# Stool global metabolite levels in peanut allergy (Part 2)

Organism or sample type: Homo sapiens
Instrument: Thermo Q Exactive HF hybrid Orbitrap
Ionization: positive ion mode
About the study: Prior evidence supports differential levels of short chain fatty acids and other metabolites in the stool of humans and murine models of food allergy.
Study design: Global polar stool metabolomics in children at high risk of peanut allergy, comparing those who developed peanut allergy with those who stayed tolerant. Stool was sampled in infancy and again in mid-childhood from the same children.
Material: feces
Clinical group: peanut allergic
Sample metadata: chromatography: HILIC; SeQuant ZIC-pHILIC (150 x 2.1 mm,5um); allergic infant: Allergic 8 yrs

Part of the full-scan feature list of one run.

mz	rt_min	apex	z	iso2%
251.1026	7.92	1.3e5	-	-
189.1238	7.94	4.3e5	-	-
217.1190	7.94	4.2e5	-	-
132.1575	7.94	3.0e5	-	-
241.1192	7.94	2.9e5	-	-
96.0450	7.94	2.5e5	-	-
204.1237	7.94	2.3e5	-	-
129.1024	7.94	2.2e5	-	-
405.1652	7.94	1.9e5	-	-
253.1305	7.94	1.8e5	-	-
335.1588	7.94	1.6e5	-	-
332.2050	7.94	1.5e5	-	-
348.1769	7.94	1.5e5	-	-
194.1029	7.94	1.5e5	-	-
192.0869	7.94	1.4e5	-	-
243.1695	7.94	1.4e5	-	-
418.2167	7.94	1.3e5	-	-
226.1069	7.97	7.1e5	1	-
175.1083	7.97	6.5e5	-	-
232.1170	7.97	5.8e5	-	-
181.0969	7.97	4.8e5	-	-
186.1129	7.97	4.8e5	1	-
196.1460	7.97	4.6e5	-	-
152.0711	7.97	3.1e5	-	-
391.1845	7.97	3.1e5	-	-
190.1076	7.97	3.1e5	-	-
86.1113	7.97	2.7e5	-	-
190.0905	7.97	1.9e5	-	-
87.0942	7.97	1.5e5	-	-
311.1592	7.97	1.5e5	-	-
334.1841	7.97	1.4e5	-	-
234.0982	7.97	1.4e5	-	-
196.0468	7.99	4.9e5	-	-
132.1178	7.99	4.4e5	-	-
273.1431	7.99	3.9e5	-	-
162.0767	7.99	3.7e5	-	-
290.1696	7.99	3.5e5	-	-
86.0825	7.99	3.4e5	-	-
287.1587	7.99	3.1e5	-	-
132.0769	7.99	2.6e5	-	-
214.1083	7.99	2.5e5	-	-
172.0608	7.99	2.3e5	-	-
133.0776	7.99	2.1e5	-	-
267.1693	7.99	1.8e5	-	-
341.6371	7.99	1.7e5	2	-
280.1379	7.99	1.6e5	-	-
224.1483	7.99	1.5e5	-	-
314.1227	7.99	1.3e5	-	-
135.1017	8.02	7.1e5	-	-
232.1189	8.02	7.1e5	-	-
192.1235	8.02	3.8e5	-	-
290.1721	8.02	3.6e5	-	-
161.0925	8.02	3.6e5	-	-
130.0502	8.02	3.1e5	-	-
400.1804	8.02	3.0e5	-	-
343.1881	8.02	2.4e5	-	-
96.0451	8.02	2.1e5	-	-
81.0535	8.02	1.7e5	-	-
229.1540	8.02	1.6e5	-	-
323.1222	8.02	1.6e5	1	-
353.1341	8.02	1.5e5	-	-
263.1960	8.02	1.4e5	-	-
188.0925	8.04	6.1e5	-	-
202.1069	8.04	4.5e5	-	-
181.0977	8.04	4.3e5	-	-
153.0410	8.04	3.3e5	-	-
391.1879	8.04	3.1e5	-	-
239.1013	8.04	2.5e5	-	-
303.1534	8.04	2.4e5	-	-
197.0932	8.04	2.3e5	-	-
181.1053	8.04	2.1e5	-	-
432.2332	8.04	2.0e5	-	-
171.0848	8.04	1.8e5	-	-
144.0659	8.04	1.7e5	-	-
169.0611	8.04	1.7e5	-	-
180.0660	8.04	1.5e5	-	-
173.1292	8.06	6.6e5	-	-
131.7419	8.06	4.9e5	3	-
86.0830	8.06	3.3e5	-	-
86.1116	8.06	3.0e5	-	-
362.2150	8.06	2.2e5	-	-
233.1275	8.06	2.1e5	-	-
171.1493	8.06	2.0e5	-	-
223.1082	8.06	1.4e5	-	-
229.1559	8.06	1.4e5	-	-
249.1234	8.06	1.3e5	-	-
195.4458	8.06	1.2e5	-	-
301.1407	8.09	5.4e5	-	-
409.2059	8.09	3.3e5	-	-
216.1604	8.09	2.8e5	-	-
300.3388	8.09	2.4e5	-	-
198.1008	8.09	2.0e5	-	-
96.0446	8.09	1.6e5	-	-
290.1224	8.09	1.5e5	-	-
354.2840	8.09	1.4e5	-	-
150.0914	8.11	6.0e5	-	-
201.0879	8.11	3.4e5	-	-
231.1695	8.11	3.3e5	-	-
409.2095	8.11	3.1e5	-	-
248.1500	8.11	3.0e5	-	-
204.1231	8.11	2.3e5	-	-
312.1431	8.11	2.3e5	-	-
300.1422	8.11	2.0e5	-	-
235.1450	8.11	1.8e5	-	-
119.0900	8.11	1.8e5	-	-
175.0716	8.11	1.7e5	-	-
300.1454	8.11	1.7e5	-	-
158.1182	8.11	1.5e5	-	-
308.1839	8.11	1.3e5	-	-
295.1411	8.13	7.3e5	1	-
295.1386	8.13	7.1e5	1	-
246.1326	8.13	7.1e5	1	-
160.0740	8.13	5.1e5	-	-
213.0869	8.13	5.1e5	-	-
204.1601	8.13	3.3e5	-	-
239.1036	8.13	3.0e5	-	-
291.1690	8.13	2.7e5	-	-
230.1012	8.13	2.5e5	-	-
238.1448	8.13	2.5e5	-	-
248.1480	8.13	2.2e5	-	-
216.1584	8.13	2.2e5	-	-
216.1234	8.13	2.2e5	-	-
138.1160	8.13	2.1e5	-	-
274.2017	8.13	2.0e5	-	-
266.1394	8.13	1.8e5	-	-
258.1218	8.13	1.7e5	-	-
260.1017	8.13	1.5e5	-	-
319.1384	8.13	1.5e5	-	-
204.0319	8.13	1.4e5	-	-
231.1712	8.16	5.1e5	-	-
140.0346	8.16	2.5e5	-	-
152.1284	8.16	2.2e5	-	-
306.1639	8.16	1.8e5	-	-
229.1176	8.16	1.8e5	-	-
86.1118	8.16	1.7e5	-	-
278.1127	8.16	1.7e5	-	-
148.0605	8.16	1.4e5	-	-
204.0330	8.16	1.3e5	-	-
338.1957	8.16	1.2e5	-	-
301.1376	8.18	6.3e5	-	-
357.1093	8.18	3.8e5	-	-
204.1589	8.18	3.0e5	-	-
357.1128	8.18	2.9e5	-	-
269.1480	8.18	2.7e5	-	-
245.1116	8.18	2.3e5	-	-
89.1079	8.18	2.2e5	-	-
259.1122	8.18	1.3e5	-	-
202.1080	8.20	4.9e5	-	-
272.1252	8.20	3.8e5	-	-
269.1508	8.20	3.4e5	-	-
228.0988	8.20	2.9e5	-	-
316.1849	8.20	2.8e5	-	-
139.0797	8.20	2.7e5	-	-
241.1170	8.20	2.5e5	-	-
175.0718	8.20	2.5e5	-	-
175.1082	8.20	2.1e5	-	-
297.1461	8.20	2.1e5	-	-
150.1246	8.20	2.0e5	-	-
121.0400	8.20	1.9e5	-	-
266.1035	8.20	1.7e5	-	-
225.1233	8.20	1.7e5	-	-
266.1223	8.20	1.5e5	-	-
218.1132	8.20	1.5e5	-	-
87.0270	8.20	1.4e5	-	-
425.1742	8.20	1.3e5	-	-
427.1634	8.20	1.3e5	-	-
138.0490	8.23	5.9e5	-	-
212.1036	8.23	4.0e5	-	-
257.1117	8.23	4.0e5	-	-
100.0762	8.23	3.9e5	-	-
272.1226	8.23	3.7e5	-	-
257.1143	8.23	3.5e5	-	-
92.1110	8.23	2.9e5	-	-
238.1426	8.23	2.6e5	-	-
109.0637	8.23	2.4e5	-	-
149.6223	8.23	2.3e5	-	-
178.1073	8.23	2.3e5	-	-
266.1006	8.23	2.2e5	-	-
228.1339	8.23	2.2e5	-	-
150.4965	8.23	2.1e5	-	-
222.1326	8.23	2.0e5	-	-
106.0492	8.23	1.8e5	-	-
140.0476	8.23	1.6e5	-	-
278.1143	8.23	1.6e5	-	-
289.0836	8.23	1.5e5	-	-
250.1295	8.23	1.5e5	-	-
237.0983	8.23	1.5e5	-	-
243.0989	8.23	1.4e5	-	-
88.0613	8.23	1.3e5	-	-
252.1591	8.23	1.2e5	-	-
102.0556	8.25	7.1e5	-	-
155.0691	8.25	5.2e5	-	-
213.0877	8.25	4.4e5	-	-
151.0557	8.25	3.6e5	-	-
316.1885	8.25	3.2e5	-	-
212.1020	8.25	3.2e5	-	-
158.0684	8.25	3.1e5	-	-
228.0968	8.25	2.7e5	-	-
148.0431	8.25	2.5e5	-	-
146.0815	8.25	2.5e5	-	-
297.1429	8.25	2.3e5	-	-
214.0901	8.25	2.3e5	-	-
139.0804	8.25	2.2e5	-	-
230.1031	8.25	1.9e5	-	-
265.6095	8.25	1.5e5	-	-
227.0792	8.25	1.4e5	-	-
226.0705	8.25	1.4e5	-	-
299.1611	8.25	1.3e5	-	-
147.0769	8.25	1.3e5	-	-
285.1544	8.25	1.3e5	-	-
311.1695	8.25	1.3e5	-	-
366.1653	8.25	1.2e5	-	-
218.1014	8.28	3.4e5	-	-
327.1893	8.28	3.0e5	-	-
196.0608	8.28	2.6e5	-	-
149.9920	8.28	1.9e5	-	-
356.2161	8.28	1.8e5	-	-
229.1194	8.28	1.8e5	-	-
243.0964	8.28	1.8e5	-	-
314.1221	8.28	1.8e5	-	-
213.1229	8.28	1.7e5	-	-
269.0573	8.28	1.6e5	-	-
183.0770	8.28	1.4e5	-	-
159.0920	8.28	1.3e5	-	-
199.1080	8.28	1.2e5	-	-
244.1276	8.30	5.6e5	-	-
144.9824	8.30	4.5e5	-	-
222.1345	8.30	3.1e5	-	-
187.0369	8.30	2.1e5	-	-
210.1134	8.30	1.9e5	-	-
295.1276	8.30	1.8e5	-	-
191.1105	8.30	1.7e5	-	-
251.1387	8.30	1.5e5	-	-
173.0812	8.30	1.4e5	-	-
199.0715	8.30	1.4e5	-	-
262.0916	8.30	1.4e5	-	-
178.0715	8.30	1.4e5	-	-
184.1087	8.30	1.3e5	-	-
349.1490	8.30	1.3e5	-	-
222.0760	8.30	1.3e5	-	-
70.0659	8.30	1.2e5	-	-
100.0764	8.33	4.4e5	-	-
273.1455	8.33	3.0e5	-	-
310.1829	8.33	2.1e5	-	-
241.1558	8.33	1.9e5	-	-
192.1235	8.33	1.8e5	-	-
356.2201	8.33	1.4e5	-	-
133.0434	8.33	1.3e5	-	-
118.0655	8.33	1.2e5	-	-
171.1133	8.35	4.2e5	-	-
174.0766	8.35	2.8e5	-	-
160.1336	8.35	2.4e5	-	-
241.1534	8.35	2.3e5	-	-
327.1933	8.35	2.0e5	-	-
196.0611	8.35	1.9e5	-	-
159.0770	8.35	1.9e5	-	-
135.0282	8.35	1.7e5	-	-
289.1379	8.35	1.6e5	-	-
192.0329	8.35	1.6e5	-	-
238.0815	8.35	1.5e5	-	-
517.2525	8.35	1.4e5	-	-
258.1099	8.35	1.4e5	-	-
144.0769	8.35	1.2e5	-	-
282.1348	8.38	5.4e5	1	-
203.1391	8.38	4.6e5	-	-
404.1682	8.38	3.6e5	1	-
144.9827	8.38	3.4e5	-	-
374.2152	8.38	3.3e5	-	-
225.0860	8.38	3.2e5	-	-
392.1720	8.38	3.0e5	-	-
321.1824	8.38	2.5e5	-	-
320.1873	8.38	2.4e5	-	-
187.0374	8.38	2.3e5	-	-
157.0975	8.38	2.3e5	-	-
320.1841	8.38	2.2e5	-	-
258.1073	8.38	1.6e5	-	-
447.2126	8.38	1.5e5	-	-
281.1482	8.38	1.5e5	-	-
517.2585	8.38	1.4e5	-	-
214.1194	8.38	1.4e5	-	-
211.1082	8.38	1.4e5	-	-
238.0832	8.38	1.3e5	-	-
74.0972	8.38	1.3e5	-	-
201.1237	8.38	1.3e5	-	-
269.0604	8.38	1.2e5	-	-
247.1529	8.38	1.2e5	-	-
247.1554	8.38	1.2e5	-	-
166.0867	8.40	5.2e5	-	-
282.1323	8.40	5.2e5	1	-
225.0879	8.40	4.5e5	-	-
218.1393	8.40	4.5e5	-	-
255.0964	8.40	3.2e5	-	-
315.1898	8.40	2.6e5	-	-
228.1353	8.40	2.5e5	-	-
374.2194	8.40	2.4e5	-	-
306.1896	8.40	2.0e5	-	-
295.1304	8.40	1.6e5	-	-
194.1026	8.40	1.6e5	-	-
171.1496	8.40	1.5e5	-	-
265.1170	8.40	1.3e5	-	-
272.1142	8.40	1.2e5	-	-
404.1728	8.43	3.0e5	1	-
160.0609	8.43	2.8e5	-	-
236.1140	8.43	2.8e5	-	-
283.1273	8.43	2.8e5	1	-
321.1793	8.43	2.5e5	-	-
183.0772	8.43	2.4e5	-	-
371.1458	8.43	1.9e5	-	-
253.1534	8.43	1.9e5	-	-
89.1080	8.43	1.8e5	-	-
197.0924	8.43	1.7e5	-	-
306.1926	8.43	1.7e5	-	-
226.1144	8.43	1.7e5	-	-
116.0711	8.43	1.7e5	-	-
266.1066	8.43	1.6e5	-	-
346.1669	8.43	1.4e5	-	-
254.1123	8.45	2.5e5	-	-
315.1930	8.45	2.4e5	-	-
91.0549	8.45	2.3e5	-	-
168.0871	8.45	2.2e5	-	-
150.0762	8.45	1.7e5	-	-
187.0899	8.45	1.2e5	-	-
119.0860	8.47	6.6e5	-	-
173.0426	8.47	5.5e5	-	-
319.1638	8.47	5.4e5	1	-
207.1019	8.47	5.4e5	1	-
198.0226	8.47	5.1e5	-	-
342.2006	8.47	3.5e5	-	-
195.1132	8.47	3.3e5	-	-
283.1302	8.47	3.1e5	1	-
144.0660	8.47	2.7e5	-	-
259.1278	8.47	2.6e5	-	-
139.1196	8.47	2.5e5	-	-
259.1303	8.47	2.4e5	-	-
161.0966	8.47	2.3e5	-	-
236.1119	8.47	2.3e5	-	-
313.1852	8.47	2.1e5	-	-
289.1409	8.47	2.0e5	-	-
137.0965	8.47	1.8e5	-	-
273.1070	8.47	1.6e5	-	-
269.1129	8.47	1.3e5	-	-
226.0917	8.47	1.3e5	-	-
197.1176	8.47	1.2e5	-	-
319.1665	8.50	7.0e5	1	-
209.0644	8.50	4.7e5	-	-
270.1348	8.50	3.1e5	-	-
254.1147	8.50	2.4e5	-	-
313.1889	8.50	2.1e5	-	-
346.1629	8.50	1.6e5	-	-
253.1559	8.50	1.4e5	-	-
242.1148	8.50	1.4e5	-	-
215.1392	8.50	1.2e5	-	-
270.1323	8.53	3.4e5	-	-
342.2041	8.53	2.7e5	-	-
244.0918	8.53	1.7e5	-	-
486.1981	8.53	1.3e5	-	-
162.0765	8.55	3.4e5	-	-
150.0765	8.55	1.5e5	-	-
268.1169	8.57	7.2e5	1	-
190.0715	8.57	5.1e5	-	-
186.1130	8.57	4.3e5	-	-
186.0877	8.57	3.4e5	-	-
144.0660	8.57	3.1e5	-	-
213.0987	8.57	2.6e5	-	-
288.1794	8.57	2.0e5	-	-
216.0801	8.57	1.8e5	-	-
304.2135	8.57	1.7e5	-	-
257.1488	8.57	1.3e5	-	-
274.0734	8.57	1.3e5	-	-
285.1819	8.57	1.2e5	-	-
176.1287	8.59	3.4e5	-	-
234.0764	8.59	2.2e5	-	-
288.1818	8.59	2.2e5	-	-
156.0773	8.59	2.0e5	-	-
244.0939	8.59	2.0e5	-	-
304.2101	8.59	1.7e5	-	-
263.1130	8.59	1.7e5	-	-
274.0907	8.59	1.6e5	-	-
276.1457	8.59	1.5e5	-	-
285.1796	8.59	1.3e5	-	-
390.1526	8.59	1.2e5	-	-
150.1130	8.59	1.2e5	-	-
180.0869	8.59	1.2e5	-	-
228.0871	8.62	5.3e5	-	-
190.0826	8.62	5.2e5	-	-
135.1021	8.62	3.6e5	-	-
172.0721	8.62	3.4e5	-	-
219.1342	8.62	2.1e5	-	-
216.0812	8.62	1.8e5	-	-
81.0535	8.62	1.6e5	-	-
276.1428	8.62	1.5e5	-	-
173.0563	8.62	1.4e5	-	-
263.1154	8.62	1.3e5	-	-
270.1437	8.64	3.9e5	-	-
186.0880	8.64	2.2e5	-	-
274.0934	8.64	1.7e5	-	-
208.1187	8.67	1.9e5	-	-
205.1178	8.67	1.3e5	-	-
207.1024	8.67	1.3e5	-	-
256.1303	8.67	1.2e5	-	-
